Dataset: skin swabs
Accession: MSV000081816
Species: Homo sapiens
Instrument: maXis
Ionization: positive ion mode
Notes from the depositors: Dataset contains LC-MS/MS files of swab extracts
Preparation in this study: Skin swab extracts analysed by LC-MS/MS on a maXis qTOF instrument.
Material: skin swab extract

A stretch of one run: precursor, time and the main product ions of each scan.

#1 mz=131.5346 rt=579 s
# major (> 10 %)
111.0205, 126.9575, 128.9630, 101.0108, 120.0272, 115.9633

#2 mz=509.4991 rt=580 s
# major (> 10 %)
509.5056, 282.2780, 127.1495, 283.2783, 469.3719, 226.2118, 254.2480, 299.3079, 470.3763, 320.0138, 271.2772, 114.1326, 253.2633, 184.2122

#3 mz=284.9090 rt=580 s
# major (> 10 %)
243.8838, 228.1193, 230.8583, 261.8923, 284.9123, 181.1598, 215.8618, 116.9710, 226.0982, 263.8878, 240.8685, 156.9990, 203.8979, 204.8616

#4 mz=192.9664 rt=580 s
# major (> 10 %)
151.9408, 116.9541, 111.9285, 147.0884, 165.1039, 134.0602, 153.9345, 171.9441, 174.9596

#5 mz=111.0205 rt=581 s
# major (> 10 %)
111.0231, 88.0035, 83.9979

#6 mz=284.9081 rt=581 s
# major (> 10 %)
261.8960, 228.1238, 244.9514, 215.8909, 80.9499, 235.8991, 151.1372, 192.8789, 256.9197, 257.9153, 126.0595, 217.8869, 244.8833, 233.9016

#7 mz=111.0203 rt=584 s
# major (> 10 %)
111.0208, 80.0001

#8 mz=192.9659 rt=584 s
# major (> 10 %)
151.9393, 171.9516, 152.9403, 169.9498, 151.1005, 109.0971, 157.9997, 103.0590, 153.9378, 135.9259, 163.0848, 109.9339, 170.9400

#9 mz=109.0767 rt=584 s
# major (> 10 %)
109.0778, 89.5058

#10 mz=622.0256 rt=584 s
# major (> 10 %)
153.0597, 314.9456, 232.9886, 394.2402, 264.0191, 578.9616, 391.9690, 281.8958, 228.1177, 292.9391, 278.9849, 547.2054, 245.9509, 416.9492

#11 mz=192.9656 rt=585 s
# major (> 10 %)
151.9417, 152.9351, 191.1125, 169.9477, 168.0282, 170.9569, 149.0688, 105.0771, 143.9695, 118.9713, 165.0735, 152.9163, 189.0000, 157.9812

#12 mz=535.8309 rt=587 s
# major (> 10 %)
453.7843, 471.8011, 489.8100, 318.7945, 282.2654, 299.3073, 274.7977, 408.7874, 319.7985, 303.0793, 363.7943, 512.8166, 336.8051, 361.7891

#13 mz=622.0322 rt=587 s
# major (> 10 %)
182.0925, 269.9386, 265.0525, 335.9678, 246.9828, 445.2812, 620.4058, 266.0213, 207.9814, 267.0943, 377.9544, 228.0925, 359.1937, 229.1274

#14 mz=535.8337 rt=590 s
# major (> 10 %)
318.7864, 408.7870, 471.7911, 363.7903, 489.8006, 282.2774, 319.7975, 406.7981, 216.7971, 453.7812, 487.8055, 381.7994, 356.1483, 117.9708

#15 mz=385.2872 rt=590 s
# major (> 10 %)
338.3423, 249.1476, 383.2753, 259.0444, 327.0263, 359.0133, 284.1561, 300.0353, 327.1048, 367.1166, 228.1172, 174.8676

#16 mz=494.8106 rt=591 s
# major (> 10 %)
489.8090, 453.7797, 363.7879, 471.7942, 314.2040, 276.0876, 182.0462, 98.9837, 492.1735, 263.8152, 452.9777, 249.8065, 293.8140, 219.2074

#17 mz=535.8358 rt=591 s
# major (> 10 %)
363.7896, 489.8061, 408.7936, 282.2799, 471.7933, 453.7821, 318.7946, 490.8181, 222.9790, 495.8188, 319.8027, 397.7931, 494.8195, 228.1187

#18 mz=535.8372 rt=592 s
# major (> 10 %)
453.7875, 318.7913, 489.8214, 408.7902, 274.8000, 471.7984, 282.2797, 363.7837, 442.9362, 449.7645, 281.3006, 262.8544, 319.8020, 494.8123

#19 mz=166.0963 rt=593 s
# major (> 10 %)
124.0891, 125.0720

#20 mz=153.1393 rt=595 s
# major (> 10 %)
153.1392
# minor (≤ 10 %)
80.0139

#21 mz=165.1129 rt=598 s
# major (> 10 %)
165.1105, 125.9864, 122.9642, 126.9736, 148.0924, 147.0915, 143.9515, 124.0865, 143.9938, 153.9727, 130.9568
# minor (≤ 10 %)
107.0621, 145.9543, 124.9811

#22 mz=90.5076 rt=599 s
# major (> 10 %)
88.0055, 87.0050, 79.0004, 83.9965, 78.0003, 89.0016, 82.9953
# minor (≤ 10 %)
74.9737, 79.9984

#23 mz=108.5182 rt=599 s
# major (> 10 %)
78.0000, 99.9482, 98.0141, 87.0038, 98.9512, 89.0102, 77.0019, 90.9458, 96.0109, 77.0194, 97.0036

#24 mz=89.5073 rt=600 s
# major (> 10 %)
87.0051, 78.0004, 88.0052
# minor (≤ 10 %)
82.9991, 81.9364
